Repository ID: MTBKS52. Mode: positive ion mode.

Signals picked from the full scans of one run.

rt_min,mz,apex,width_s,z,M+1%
16.39,668.599,3.2e1,13,-,-
16.39,452.294,2.7e1,3,-,-
16.39,492.446,2.5e1,9,-,-
16.39,136.018,1.9e1,6,-,-
16.39,754.702,1.5e1,4,-,-
16.40,609.599,6.6e1,4,-,-
16.40,589.538,4.4e1,5,-,-
16.40,515.554,1.1e1,4,-,-
16.41,621.600,6.2e1,16,-,-
16.41,551.531,4.6e1,9,-,-
16.41,601.534,4.0e1,10,-,-
16.41,673.638,3.9e1,3,-,-
16.41,103.956,2.8e1,38,-,-
16.41,498.896,2.8e1,8,-,-
16.41,724.659,2.1e1,4,-,-
16.41,327.251,1.2e1,5,-,-
16.41,624.621,7.2e1,6,-,-
16.41,660.642,6.8e1,3,-,-
16.41,652.660,6.6e1,7,-,-
16.41,563.525,5.2e1,5,-,-
16.41,716.660,4.0e1,4,-,-
16.41,679.666,3.6e1,4,-,-
16.41,530.453,2.2e1,6,-,-
16.41,184.985,2.0e1,5,-,-
16.41,516.435,1.6e1,3,-,-
16.42,574.524,6.2e1,10,-,-
16.42,567.551,6.0e1,5,-,-
16.42,629.560,4.1e1,6,-,-
16.42,639.643,3.3e1,6,-,-
16.42,734.781,2.4e1,5,-,-
16.42,100.508,1.8e1,2,-,-
16.42,786.804,1.3e1,4,-,-
16.43,157.082,7.1e1,22,-,-
16.43,556.571,4.4e1,8,-,-
16.43,637.641,4.4e1,4,-,-
16.43,532.473,3.6e1,3,-,-
16.43,338.337,3.1e1,15,-,-
16.43,613.532,2.1e1,4,-,-
16.43,505.435,1.9e1,7,-,-
16.43,136.023,1.7e1,3,-,-
16.43,838.581,1.7e1,4,-,-
16.43,647.411,9.1e0,6,-,-
16.44,595.578,6.7e1,6,-,-
16.44,605.565,6.2e1,3,-,-
16.44,591.564,6.1e1,7,-,-
16.44,508.475,4.7e1,11,-,-
16.44,558.490,4.4e1,6,1,53
16.44,675.644,4.4e1,19,-,-
16.44,545.474,2.4e1,7,-,-
16.44,557.468,1.8e1,4,-,-
16.44,107.968,1.3e1,4,-,-
16.45,651.642,5.4e1,13,-,-
16.45,728.708,2.6e1,5,-,-
16.45,619.426,1.9e1,4,-,-
16.46,662.649,7.2e1,6,-,-
16.46,526.527,6.2e1,6,-,-
16.46,569.568,5.2e1,6,-,-
16.46,539.525,4.3e1,8,-,-
16.46,700.668,4.1e1,7,-,-
16.46,566.893,3.8e1,6,-,-
16.46,720.719,3.6e1,4,-,-
16.46,788.606,1.9e1,5,-,-
16.46,478.441,1.7e1,3,-,-
16.46,526.519,6.2e1,6,-,-
16.46,586.532,4.3e1,8,-,-
16.46,684.631,4.2e1,5,-,-
16.46,730.700,3.8e1,4,-,-
16.46,571.487,2.7e1,4,-,-
16.46,511.509,2.7e1,5,-,-
16.46,341.259,2.3e1,7,-,-
16.46,741.870,1.9e1,3,-,-
16.47,617.566,5.2e1,3,-,-
16.47,598.520,3.9e1,9,-,-
16.47,506.468,3.0e1,6,-,-
16.47,702.858,2.6e1,6,-,-
16.47,490.432,2.0e1,8,-,-
16.48,540.542,6.3e1,8,-,-
16.48,628.562,5.7e1,11,-,-
16.48,672.629,5.5e1,15,-,-
16.48,633.607,5.4e1,6,-,-
16.48,677.669,4.8e1,5,-,-
16.48,670.620,4.4e1,8,-,-
16.48,500.515,2.5e1,3,-,-
16.48,454.431,1.4e1,4,-,-
16.49,630.580,6.5e1,7,-,-
16.49,717.674,2.9e1,4,-,-
16.49,573.503,2.7e1,6,-,-
16.49,613.544,2.5e1,3,-,-
16.49,139.988,1.9e1,5,-,-
16.49,449.362,1.8e1,4,-,-
16.50,664.671,6.8e1,4,-,-
16.50,666.671,6.0e1,9,-,-
16.50,567.560,5.5e1,5,-,-
16.50,591.555,5.5e1,13,-,-
16.50,362.924,5.2e1,29,-,-
16.50,656.605,4.9e1,6,-,-
16.50,615.558,4.4e1,3,-,-
16.50,641.577,3.7e1,4,-,-
16.50,482.461,3.0e1,8,-,-
16.50,509.480,2.9e1,6,-,-
